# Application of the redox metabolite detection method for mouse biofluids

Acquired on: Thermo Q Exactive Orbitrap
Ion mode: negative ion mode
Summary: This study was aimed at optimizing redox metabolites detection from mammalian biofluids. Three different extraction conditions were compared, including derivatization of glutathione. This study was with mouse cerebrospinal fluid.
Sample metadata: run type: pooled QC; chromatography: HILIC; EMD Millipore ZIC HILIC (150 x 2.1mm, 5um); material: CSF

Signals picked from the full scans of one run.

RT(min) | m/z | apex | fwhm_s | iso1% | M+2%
4.08 | 244.973 | 5.9e6 | 25 | - | -
4.08 | 204.979 | 5.8e6 | 29 | - | -
4.08 | 216.979 | 5.1e6 | 29 | - | -
4.08 | 215.995 | 4.9e6 | 28 | - | -
4.08 | 217.987 | 4.2e6 | 26 | - | -
4.08 | 171.015 | 4.1e6 | 31 | - | -
4.08 | 214.987 | 3.2e6 | 23 | - | -
4.08 | 225.997 | 2.7e6 | 21 | - | -
4.08 | 134.007 | 2.3e6 | 29 | - | -
4.08 | 202.013 | 1.7e6 | 7 | - | -
4.08 | 189.992 | 1.3e6 | 26 | - | -
4.08 | 286.971 | 1.3e6 | 6 | - | -
4.08 | 290.991 | 8.5e5 | 7 | - | -
4.10 | 275.979 | 5.1e7 | 29 | - | -
4.10 | 303.974 | 3.9e7 | 29 | - | -
4.10 | 138.020 | 1.4e7 | 31 | - | -
4.10 | 243.985 | 2.4e6 | 13 | - | -
4.10 | 87.883 | 2.0e6 | 28 | - | -
4.10 | 112.987 | 1.8e6 | 31 | - | -
4.10 | 197.480 | 1.8e6 | 22 | - | -
4.10 | 241.974 | 1.3e6 | 9 | - | -
4.10 | 189.979 | 1.3e6 | 26 | - | -
4.10 | 151.994 | 1.2e6 | 9 | - | -
4.10 | 260.969 | 1.0e6 | 11 | - | -
4.10 | 109.983 | 9.3e5 | 13 | - | -
4.13 | 790.942 | 9.0e7 | 31 | 34 | 23
4.13 | 245.982 | 4.4e6 | 26 | - | -
4.13 | 135.986 | 4.1e6 | 34 | - | -
4.13 | 175.010 | 3.7e6 | 25 | - | -
4.13 | 87.885 | 2.7e6 | 29 | - | -
4.13 | 200.013 | 2.0e6 | 29 | - | -
4.13 | 214.995 | 1.6e6 | 26 | - | -
4.13 | 812.923 | 1.6e6 | 34 | - | -
4.13 | 258.011 | 1.5e6 | 13 | - | -
4.13 | 159.985 | 1.4e6 | 7 | - | -
4.13 | 394.916 | 9.5e5 | 4 | - | -
4.13 | 242.004 | 8.8e5 | 6 | - | -
4.13 | 78.906 | 7.8e5 | 6 | - | -
4.13 | 216.998 | 7.3e5 | 7 | - | -
4.13 | 108.004 | 6.7e5 | 6 | - | -
4.15 | 276.988 | 2.9e6 | 34 | - | -
4.15 | 274.980 | 7.1e6 | 28 | - | -
4.15 | 258.000 | 6.7e6 | 27 | - | -
4.15 | 162.002 | 3.8e6 | 31 | - | -
4.15 | 201.001 | 3.2e6 | 29 | - | -
4.15 | 232.993 | 2.7e6 | 21 | - | -
4.15 | 111.994 | 2.6e6 | 25 | - | -
4.15 | 256.974 | 2.5e6 | 7 | - | -
4.15 | 259.970 | 2.4e6 | 31 | - | -
4.15 | 395.000 | 2.3e6 | 19 | - | -
4.15 | 164.989 | 2.3e6 | 28 | - | -
4.15 | 398.956 | 1.8e6 | 31 | - | -
4.15 | 259.963 | 1.7e6 | 8 | - | -
4.15 | 258.028 | 1.3e6 | 12 | - | -
4.15 | 259.965 | 1.2e6 | 7 | - | -
4.15 | 306.967 | 9.4e5 | 7 | - | -
4.15 | 233.985 | 9.0e5 | 3 | - | -
4.15 | 235.977 | 7.6e5 | 19 | - | -
4.15 | 230.002 | 7.0e5 | 7 | - | -
4.15 | 234.985 | 6.7e5 | 7 | - | -
4.18 | 203.995 | 5.8e6 | 31 | - | -
4.18 | 212.984 | 1.6e6 | 25 | - | -
4.18 | 258.095 | 1.5e6 | 4 | - | -
4.18 | 153.989 | 1.3e6 | 7 | - | -
4.18 | 394.923 | 1.0e6 | 4 | - | -
4.20 | 75.009 | 1.6e6 | 13 | - | -
4.20 | 261.990 | 1.2e6 | 7 | - | -
4.22 | 233.986 | 1.0e6 | 4 | - | -
4.30 | 154.963 | 8.7e5 | 15 | - | -
4.35 | 94.981 | 3.1e6 | 13 | - | -
4.35 | 184.961 | 8.8e5 | 24 | - | -
4.37 | 382.965 | 7.9e5 | 16 | - | -
4.37 | 227.202 | 7.1e5 | 89 | - | -
4.40 | 281.249 | 1.5e6 | 92 | - | -
4.46 | 426.937 | 1.5e6 | 22 | - | -
4.57 | 94.981 | 3.2e6 | 13 | - | -
4.57 | 129.019 | 1.2e6 | 21 | - | -
4.57 | 91.022 | 1.0e6 | 31 | - | -
4.64 | 272.002 | 3.8e6 | 36 | 15 | 6
4.67 | 228.012 | 9.1e6 | 37 | 13 | 1
4.67 | 198.014 | 2.5e6 | 37 | - | -
4.67 | 363.997 | 1.2e6 | 40 | - | -
4.72 | 245.015 | 9.3e5 | 36 | - | -
4.74 | 135.971 | 9.3e5 | 34 | - | -
4.76 | 275.013 | 8.8e6 | 38 | 12 | 4
4.76 | 362.993 | 8.3e6 | 40 | - | -
4.76 | 269.039 | 8.6e5 | 37 | 21 | -
4.79 | 91.022 | 1.0e6 | 24 | - | -
4.84 | 758.970 | 2.1e6 | 40 | 35 | -
4.91 | 129.019 | 1.5e6 | 10 | - | -
4.96 | 110.991 | 1.3e6 | 21 | - | -
4.96 | 135.971 | 1.0e6 | 15 | - | -
4.99 | 174.099 | 8.3e5 | 21 | - | -
5.04 | 129.019 | 1.4e6 | 6 | - | -
5.11 | 89.024 | 2.1e7 | 13 | 2 | -
5.16 | 91.022 | 1.0e6 | 12 | - | -
5.24 | 94.981 | 3.5e6 | 42 | - | -
5.31 | 89.024 | 2.1e7 | 7 | 3 | 4
5.31 | 135.971 | 9.4e5 | 15 | - | -
5.34 | 129.019 | 1.7e6 | 9 | - | -
